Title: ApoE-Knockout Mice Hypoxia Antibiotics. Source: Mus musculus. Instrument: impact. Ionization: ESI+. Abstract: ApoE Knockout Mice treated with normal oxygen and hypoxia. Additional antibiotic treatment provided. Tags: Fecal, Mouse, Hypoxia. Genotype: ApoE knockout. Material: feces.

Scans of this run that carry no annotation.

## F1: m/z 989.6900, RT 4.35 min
[104.107:14]
[184.074:37]
[506.360:6]
[524.370:100]
[525.373:31]
[526.376:5]

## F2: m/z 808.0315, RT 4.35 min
[104.108:72]
[146.982:12]
[184.075:35]
[487.280:100]
[488.283:31]
[513.799:9]
[524.373:14]
[546.350:89]
[547.358:31]
[548.358:11]

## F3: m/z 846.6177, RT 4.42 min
[104.107:29]
[146.983:5]
[487.279:68]
[488.283:15]
[546.352:100]
[547.355:30]
[548.357:5]

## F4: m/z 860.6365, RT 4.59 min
[104.107:20]
[105.109:10]
[146.983:9]
[500.309:6]
[501.294:54]
[502.296:18]
[546.355:8]
[560.367:100]
[561.372:37]
[562.374:10]

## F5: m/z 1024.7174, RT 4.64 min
[104.107:37]
[184.077:9]
[487.278:55]
[488.281:10]
[520.503:13]
[546.282:8]
[546.351:100]
[547.358:37]
[548.358:14]
[560.371:11]

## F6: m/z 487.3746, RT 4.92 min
[149.104:9]
[171.077:6]
[183.065:7]
[205.087:5]
[231.157:6]
[445.258:5]
[446.343:5]
[447.290:5]
[485.352:13]
[487.369:100]

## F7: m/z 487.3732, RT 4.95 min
[91.056:7]
[109.100:13]
[138.053:11]
[175.136:6]
[177.000:6]
[178.986:7]
[253.194:7]
[340.316:6]
[445.251:8]
[487.368:100]

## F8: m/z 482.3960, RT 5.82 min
[121.102:6]
[133.085:8]
[165.085:7]
[166.097:9]
[172.082:6]
[184.079:9]
[206.121:8]
[220.128:9]
[341.306:6]
[482.397:100]

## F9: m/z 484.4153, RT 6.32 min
[105.069:5]
[110.060:5]
[162.130:5]
[196.134:7]
[203.068:15]
[208.133:8]
[222.143:5]
[467.354:5]
[482.399:10]
[484.414:100]

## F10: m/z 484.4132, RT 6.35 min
[150.125:7]
[187.163:4]
[196.131:7]
[197.139:5]
[208.133:9]
[305.273:4]
[313.242:4]
[438.403:5]
[482.398:5]
[484.414:100]

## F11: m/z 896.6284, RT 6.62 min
[272.261:15]
[282.281:57]
[300.290:25]
[536.503:18]
[537.507:16]
[554.512:100]
[555.516:42]
[572.523:75]
[573.527:33]
[574.529:15]

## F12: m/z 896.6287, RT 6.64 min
[264.269:18]
[265.250:14]
[282.280:70]
[283.282:16]
[300.288:28]
[536.507:24]
[554.514:100]
[555.515:39]
[572.521:86]
[573.527:29]

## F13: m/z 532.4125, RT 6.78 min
[120.966:7]
[142.944:7]
[144.103:14]
[147.116:7]
[198.125:8]
[230.120:8]
[244.135:7]
[256.131:9]
[530.387:10]
[532.415:100]

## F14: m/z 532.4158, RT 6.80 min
[116.103:8]
[122.101:9]
[135.107:8]
[139.078:8]
[198.130:10]
[244.132:15]
[256.134:18]
[530.377:17]
[530.438:14]
[532.417:100]

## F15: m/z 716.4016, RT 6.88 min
[111.046:13]
[119.064:17]
[119.086:100]
[133.063:11]
[184.075:88]
[209.035:10]
[251.113:16]
[254.131:12]
[282.283:14]
[688.431:10]

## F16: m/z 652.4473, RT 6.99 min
[178.123:4]
[184.074:21]
[218.154:100]
[219.158:16]
[435.300:95]
[436.304:27]
[437.311:6]
[650.451:4]

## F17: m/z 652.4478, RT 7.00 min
[184.074:22]
[218.155:91]
[219.159:13]
[264.270:4]
[282.284:5]
[299.219:5]
[435.217:5]
[435.300:100]
[436.306:36]
[437.302:9]

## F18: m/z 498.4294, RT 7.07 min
[83.049:7]
[119.073:6]
[176.139:10]
[210.145:11]
[222.147:7]
[236.166:8]
[452.423:9]
[453.436:9]
[496.416:7]
[498.430:100]

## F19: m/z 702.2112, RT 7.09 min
[167.054:38]
[184.075:86]
[223.065:86]
[250.251:40]
[285.012:35]
[299.061:100]
[355.071:87]
[356.071:41]
[359.029:52]
[371.103:39]

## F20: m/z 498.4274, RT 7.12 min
[86.098:6]
[91.049:7]
[103.053:5]
[176.142:8]
[184.075:20]
[210.154:15]
[222.148:9]
[223.153:9]
[452.409:7]
[498.431:100]

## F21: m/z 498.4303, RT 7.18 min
[96.093:9]
[111.099:7]
[124.121:7]
[150.032:9]
[164.144:9]
[176.146:11]
[184.074:10]
[210.150:10]
[222.148:7]
[498.432:100]

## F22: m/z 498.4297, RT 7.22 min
[95.083:8]
[108.070:8]
[124.981:8]
[165.162:8]
[184.076:14]
[311.316:8]
[452.408:8]
[452.432:14]
[496.388:9]
[498.430:100]

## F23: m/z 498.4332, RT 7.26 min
[86.098:10]
[107.089:11]
[109.094:8]
[176.142:11]
[184.080:13]
[210.150:10]
[229.136:8]
[451.051:8]
[474.441:8]
[498.429:100]

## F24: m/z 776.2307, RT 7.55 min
[167.060:20]
[184.072:45]
[223.065:18]
[225.046:18]
[297.085:18]
[299.062:53]
[355.070:100]
[359.029:34]
[372.107:21]
[373.079:25]

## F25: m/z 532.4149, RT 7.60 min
[95.085:7]
[177.171:6]
[198.133:13]
[210.124:8]
[236.239:8]
[237.246:8]
[244.134:8]
[256.135:16]
[270.143:8]
[532.414:100]

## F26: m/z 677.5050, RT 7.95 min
[101.098:10]
[184.074:100]
[185.075:19]
[250.227:9]
[373.268:9]
[537.502:10]
[538.514:12]
[590.473:9]
[591.479:8]
[677.507:22]

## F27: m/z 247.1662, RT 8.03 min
[107.061:8]
[124.087:100]
[125.091:15]
[148.086:34]
[148.135:8]
[160.085:8]
[165.114:13]
[188.114:8]
[189.117:11]
[230.134:9]
